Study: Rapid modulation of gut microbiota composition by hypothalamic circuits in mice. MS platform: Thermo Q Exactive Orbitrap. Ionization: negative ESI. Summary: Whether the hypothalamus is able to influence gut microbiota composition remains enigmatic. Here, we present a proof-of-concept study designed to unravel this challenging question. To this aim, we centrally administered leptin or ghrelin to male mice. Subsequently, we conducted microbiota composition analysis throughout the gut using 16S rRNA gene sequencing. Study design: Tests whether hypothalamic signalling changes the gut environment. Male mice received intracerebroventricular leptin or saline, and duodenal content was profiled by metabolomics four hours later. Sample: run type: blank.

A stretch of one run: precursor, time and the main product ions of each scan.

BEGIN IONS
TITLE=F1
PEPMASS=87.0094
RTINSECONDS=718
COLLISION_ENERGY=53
50.037 32
56.502 33
74.083 29
75.207 38
87.009 100
END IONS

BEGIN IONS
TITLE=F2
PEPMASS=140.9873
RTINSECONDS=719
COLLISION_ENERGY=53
68.996 93
76.971 65
91.990 100
120.132 54
END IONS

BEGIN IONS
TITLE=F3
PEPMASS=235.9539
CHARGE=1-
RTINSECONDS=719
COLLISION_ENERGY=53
61.936 3
61.988 100
75.918 3
91.992 3
123.157 3
END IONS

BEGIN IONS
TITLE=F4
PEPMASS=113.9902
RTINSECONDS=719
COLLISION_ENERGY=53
57.911 19
68.996 100
69.999 95
102.082 20
END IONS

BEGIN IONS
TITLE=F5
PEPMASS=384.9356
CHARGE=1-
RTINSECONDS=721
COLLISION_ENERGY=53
84.331 37
95.522 35
112.987 100
END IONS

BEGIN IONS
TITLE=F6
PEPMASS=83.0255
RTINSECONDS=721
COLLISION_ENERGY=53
59.312 7
59.632 7
65.941 8
70.210 7
72.456 8
83.026 100
END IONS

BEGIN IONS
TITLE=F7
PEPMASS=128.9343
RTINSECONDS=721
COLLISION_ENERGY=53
51.191 15
72.428 16
78.950 14
84.944 100
98.613 17
102.205 16
END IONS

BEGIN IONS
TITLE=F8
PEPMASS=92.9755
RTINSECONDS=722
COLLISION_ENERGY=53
55.974 48
65.015 100
87.888 59
END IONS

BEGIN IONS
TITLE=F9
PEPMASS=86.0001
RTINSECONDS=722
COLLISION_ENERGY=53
54.257 14
70.593 12
78.208 10
80.130 11
86.000 100
END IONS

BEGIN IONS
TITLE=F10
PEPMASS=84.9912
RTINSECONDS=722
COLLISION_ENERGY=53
51.537 13
63.471 15
84.991 100
END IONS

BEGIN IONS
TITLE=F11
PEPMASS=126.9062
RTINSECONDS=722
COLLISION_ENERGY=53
56.708 5
62.476 5
69.193 5
82.947 56
96.254 6
120.085 5
126.907 100
END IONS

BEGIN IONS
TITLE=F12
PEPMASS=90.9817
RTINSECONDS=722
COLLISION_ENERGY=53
51.681 80
56.000 74
72.175 100
END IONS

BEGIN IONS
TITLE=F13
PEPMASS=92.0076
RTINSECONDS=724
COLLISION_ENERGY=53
50.127 75
64.171 89
70.721 78
71.425 100
82.808 84
89.339 90
END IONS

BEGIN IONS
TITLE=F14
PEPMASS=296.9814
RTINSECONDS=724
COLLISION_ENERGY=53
68.996 100
112.987 20
151.034 5
214.915 47
232.925 13
266.785 6
END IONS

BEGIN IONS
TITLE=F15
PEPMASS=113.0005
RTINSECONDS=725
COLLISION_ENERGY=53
68.996 100
END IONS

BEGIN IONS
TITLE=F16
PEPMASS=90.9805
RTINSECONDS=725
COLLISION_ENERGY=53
54.762 99
71.076 82
71.163 100
END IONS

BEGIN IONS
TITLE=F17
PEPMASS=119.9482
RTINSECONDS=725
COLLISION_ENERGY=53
51.518 9
55.475 10
57.262 11
61.600 11
61.604 10
61.988 100
66.576 10
91.991 38
110.592 10
END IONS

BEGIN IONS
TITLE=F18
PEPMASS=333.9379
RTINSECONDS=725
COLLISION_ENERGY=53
61.988 100
91.990 16
202.260 12
245.223 12
END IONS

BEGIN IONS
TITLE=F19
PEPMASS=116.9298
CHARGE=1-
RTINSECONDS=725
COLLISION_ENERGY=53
90.010 23
91.991 17
99.927 100
99.937 17
116.930 45
END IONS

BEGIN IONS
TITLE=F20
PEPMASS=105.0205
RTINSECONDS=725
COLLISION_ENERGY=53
55.786 17
59.012 18
59.014 100
63.328 18
63.455 16
82.049 18
END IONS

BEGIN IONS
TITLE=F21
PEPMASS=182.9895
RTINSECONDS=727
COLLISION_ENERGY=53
68.996 100
112.987 26
END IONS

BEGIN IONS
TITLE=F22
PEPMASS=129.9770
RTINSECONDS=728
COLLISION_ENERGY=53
61.988 100
END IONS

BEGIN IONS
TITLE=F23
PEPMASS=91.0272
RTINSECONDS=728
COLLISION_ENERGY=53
50.357 74
61.945 88
64.930 92
70.371 89
78.523 89
86.708 100
87.711 94
END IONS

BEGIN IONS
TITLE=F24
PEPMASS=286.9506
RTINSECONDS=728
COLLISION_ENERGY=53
51.067 13
67.093 12
68.996 100
100.012 13
154.948 17
214.915 49
END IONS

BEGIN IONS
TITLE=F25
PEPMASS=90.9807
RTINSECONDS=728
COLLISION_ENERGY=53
53.921 100
58.027 97
END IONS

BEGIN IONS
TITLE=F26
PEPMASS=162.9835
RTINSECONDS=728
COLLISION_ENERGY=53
52.996 20
69.916 22
90.006 25
91.991 100
118.994 34
147.069 25
END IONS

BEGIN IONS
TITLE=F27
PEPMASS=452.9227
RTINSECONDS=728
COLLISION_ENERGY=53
74.875 33
91.989 100
100.855 28
112.987 59
311.223 32
341.783 34
445.394 32
END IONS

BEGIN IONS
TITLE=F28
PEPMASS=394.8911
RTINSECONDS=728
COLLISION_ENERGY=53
58.959 49
87.926 62
91.991 82
102.950 100
240.068 37
271.203 33
372.354 43
END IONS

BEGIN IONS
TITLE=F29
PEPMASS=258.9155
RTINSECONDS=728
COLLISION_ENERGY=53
54.074 62
54.945 61
87.926 88
91.989 100
91.993 80
102.951 77
END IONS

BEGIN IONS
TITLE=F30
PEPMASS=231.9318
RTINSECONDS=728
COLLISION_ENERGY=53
77.932 44
91.989 100
91.995 76
111.152 46
END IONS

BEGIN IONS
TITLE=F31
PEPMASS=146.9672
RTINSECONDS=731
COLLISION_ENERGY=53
61.988 100
END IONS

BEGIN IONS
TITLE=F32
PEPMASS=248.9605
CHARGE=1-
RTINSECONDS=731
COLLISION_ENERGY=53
56.019 34
91.992 85
112.987 100
175.883 35
END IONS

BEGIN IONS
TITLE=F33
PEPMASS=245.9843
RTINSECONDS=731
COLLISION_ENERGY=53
61.988 100
89.672 2
91.992 3
105.518 2
141.194 2
143.739 2
162.610 2
END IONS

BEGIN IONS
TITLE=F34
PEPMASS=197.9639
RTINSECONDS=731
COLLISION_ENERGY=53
61.988 100
68.996 35
83.929 3
91.992 6
103.978 7
112.987 6
END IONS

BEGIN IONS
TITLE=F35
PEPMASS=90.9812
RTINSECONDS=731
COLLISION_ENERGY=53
54.907 88
55.046 83
58.800 100
59.982 95
61.708 81
64.660 93
END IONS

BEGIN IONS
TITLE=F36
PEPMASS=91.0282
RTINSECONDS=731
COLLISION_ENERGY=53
59.094 100
73.702 99
END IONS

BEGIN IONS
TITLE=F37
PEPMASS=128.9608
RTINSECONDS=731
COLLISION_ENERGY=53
80.073 14
84.944 100
91.989 22
91.994 20
124.828 14
END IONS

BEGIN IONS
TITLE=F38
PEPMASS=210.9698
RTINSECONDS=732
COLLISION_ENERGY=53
68.996 100
77.019 15
91.989 21
112.987 19
END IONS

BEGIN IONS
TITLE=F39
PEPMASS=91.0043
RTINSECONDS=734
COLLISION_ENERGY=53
50.416 72
54.592 67
54.636 84
69.309 79
81.672 100
88.218 92
88.904 94
END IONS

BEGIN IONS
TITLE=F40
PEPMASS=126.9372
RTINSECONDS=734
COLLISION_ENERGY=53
65.298 10
70.605 9
82.947 100
103.776 10
END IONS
